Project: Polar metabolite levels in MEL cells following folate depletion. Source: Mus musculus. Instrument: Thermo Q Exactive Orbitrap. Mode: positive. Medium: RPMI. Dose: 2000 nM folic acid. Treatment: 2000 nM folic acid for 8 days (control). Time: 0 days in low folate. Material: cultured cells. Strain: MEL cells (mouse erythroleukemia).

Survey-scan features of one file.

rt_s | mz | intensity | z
122 | 352.232 | 3.3e5 | -
122 | 376.233 | 3.3e5 | -
122 | 504.340 | 2.7e5 | -
122 | 268.175 | 2.6e5 | -
122 | 288.216 | 2.3e5 | -
122 | 798.633 | 2.0e5 | -
122 | 304.211 | 1.9e5 | -
122 | 283.282 | 1.7e5 | -
122 | 415.211 | 1.5e5 | -
122 | 265.191 | 1.4e5 | -
122 | 321.196 | 1.3e5 | -
122 | 358.222 | 1.2e5 | -
122 | 460.311 | 1.2e5 | -
122 | 260.149 | 1.1e5 | -
122 | 257.222 | 6.4e5 | -
122 | 303.173 | 3.4e5 | -
122 | 274.201 | 1.9e5 | -
122 | 538.350 | 6.6e4 | -
123 | 242.175 | 5.0e5 | -
123 | 237.169 | 3.6e5 | -
123 | 240.143 | 3.1e5 | -
123 | 223.117 | 2.6e5 | -
123 | 294.190 | 2.2e5 | -
123 | 305.243 | 1.7e5 | -
123 | 366.248 | 1.6e5 | -
123 | 306.227 | 1.5e5 | -
123 | 330.190 | 1.4e5 | -
123 | 258.242 | 1.1e5 | -
123 | 390.284 | 3.5e5 | -
123 | 440.276 | 2.6e5 | 1
123 | 495.379 | 1.9e5 | -
123 | 263.112 | 1.3e5 | -
124 | 181.170 | 6.0e5 | -
124 | 155.106 | 3.6e5 | -
124 | 450.320 | 3.6e5 | 1
124 | 243.206 | 3.4e5 | -
124 | 280.138 | 3.1e5 | -
124 | 198.185 | 2.7e5 | -
124 | 428.275 | 2.3e5 | -
124 | 350.209 | 2.2e5 | -
